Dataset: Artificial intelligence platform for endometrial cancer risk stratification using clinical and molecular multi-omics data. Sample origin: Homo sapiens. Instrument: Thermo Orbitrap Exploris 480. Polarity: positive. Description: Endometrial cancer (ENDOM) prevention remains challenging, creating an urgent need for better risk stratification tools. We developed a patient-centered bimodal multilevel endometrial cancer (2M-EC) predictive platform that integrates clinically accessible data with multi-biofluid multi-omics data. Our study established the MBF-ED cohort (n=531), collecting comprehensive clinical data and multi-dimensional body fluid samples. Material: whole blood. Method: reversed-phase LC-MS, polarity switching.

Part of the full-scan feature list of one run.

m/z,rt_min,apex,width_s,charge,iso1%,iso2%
624.483,9.25,5.2e5,3,-,-,-
1033.753,9.25,4.9e5,3,-,-,-
527.409,9.25,4.5e5,5,-,-,-
532.373,9.26,1.6e6,4,-,-,-
456.405,9.26,1.2e6,5,-,-,-
625.518,9.26,1.0e6,16,-,-,-
560.407,9.26,1.0e6,3,-,-,-
77.079,9.26,5.2e5,15,-,-,-
134.144,9.26,4.7e5,8,-,-,-
363.289,9.26,4.5e5,5,-,-,-
391.357,9.27,5.0e6,5,1,26,-
379.284,9.27,4.5e6,4,1,22,-
539.429,9.27,3.8e6,5,1,35,-
361.274,9.27,1.2e6,3,-,-,-
555.293,9.27,1.1e6,4,-,-,-
407.316,9.27,1.0e6,8,-,-,-
343.263,9.27,1.0e6,5,-,-,-
598.488,9.27,9.0e5,6,-,-,-
313.274,9.27,8.8e5,11,-,-,-
552.426,9.27,7.8e5,3,-,-,-
658.510,9.27,5.6e5,9,-,-,-
344.264,9.27,5.4e5,3,-,-,-
345.279,9.27,5.1e5,5,-,-,-
635.486,9.27,4.2e5,3,-,-,-
102.136,9.27,4.1e5,12,-,-,-
561.412,9.28,6.4e6,4,-,-,-
485.399,9.28,2.4e6,6,1,41,-
597.483,9.28,1.3e6,5,-,-,-
118.117,9.28,1.1e6,23,-,-,-
457.405,9.28,1.0e6,4,-,-,-
628.194,9.28,1.0e6,3,-,-,-
467.389,9.28,8.5e5,5,-,-,-
492.344,9.28,6.6e5,3,-,-,-
549.410,9.28,5.8e5,4,-,-,-
669.540,9.28,4.4e5,8,-,-,-
135.084,9.29,4.0e6,69,-,-,-
599.502,9.29,2.6e6,11,-,-,-
355.070,9.29,1.3e6,3,-,-,-
371.101,9.29,1.1e6,3,-,-,-
629.195,9.29,8.7e5,3,1,58,-
448.350,9.29,6.8e5,9,-,-,-
593.448,9.29,5.8e5,5,-,-,-
538.443,9.31,4.8e6,3,1,32,13
616.462,9.31,1.5e6,5,-,-,-
375.362,9.31,1.1e6,5,-,-,-
468.345,9.31,9.8e5,3,-,-,-
491.371,9.32,3.0e6,6,1,44,-
118.118,9.32,1.6e6,15,-,-,-
568.426,9.32,1.2e6,4,-,-,-
138.089,9.32,6.1e5,12,-,-,-
339.289,9.33,2.8e6,9,1,23,-
581.308,9.33,2.6e6,4,1,42,-
291.232,9.33,2.1e6,4,-,-,-
451.378,9.33,1.7e6,5,-,-,-
367.357,9.33,8.8e5,3,-,-,-
349.346,9.33,8.7e5,5,-,-,-
397.346,9.33,8.6e5,5,-,-,-
524.299,9.33,7.6e5,5,-,-,-
726.560,9.33,5.4e5,3,-,-,-
89.109,9.33,4.8e5,7,-,-,-
445.367,9.33,4.7e5,5,-,-,-
399.326,9.33,4.6e5,4,-,-,-
667.525,9.33,4.5e5,9,-,-,-
117.113,9.34,4.1e5,5,-,-,-
671.568,9.35,9.6e5,3,-,-,-
249.185,9.35,9.3e5,11,-,-,-
753.561,9.35,6.2e5,9,-,-,-
657.234,9.35,6.1e5,9,-,-,-
751.547,9.35,5.4e5,11,-,-,-
118.130,9.35,4.8e5,9,-,-,-
527.407,9.35,4.6e5,6,-,-,-
423.383,9.36,5.9e5,7,-,-,-
706.584,9.37,9.8e5,13,-,-,-
145.097,9.37,4.4e5,13,-,-,-
132.134,9.38,2.0e6,7,-,-,-
723.544,9.38,1.1e6,3,-,-,-
592.411,9.38,9.8e5,3,-,-,-
737.558,9.38,6.7e5,3,-,-,-
342.308,9.38,5.9e5,8,-,-,-
606.428,9.38,4.4e5,3,-,-,-
533.350,9.39,1.4e6,3,1,24,-
475.298,9.39,1.3e6,5,1,46,-
709.528,9.39,8.1e5,3,-,-,-
614.483,9.39,5.8e5,11,-,-,-
365.339,9.39,5.7e5,3,-,-,-
750.544,9.40,9.9e5,12,-,-,-
328.321,9.40,6.8e5,3,-,-,-
128.143,9.40,4.8e5,9,-,-,-
425.305,9.42,1.5e6,3,-,-,-
730.595,9.42,5.2e5,5,-,-,-
669.542,9.42,4.5e5,4,-,-,-
663.453,9.43,4.1e6,7,1,44,-
197.190,9.43,1.7e6,3,-,-,-
556.443,9.43,1.4e6,6,-,-,-
463.378,9.43,1.3e6,9,-,-,-
526.428,9.43,1.3e6,7,-,-,-
483.359,9.43,9.2e5,5,-,-,-
450.366,9.43,7.5e5,8,-,-,-
302.269,9.43,7.2e5,7,-,-,-
265.217,9.43,5.1e5,11,-,-,-
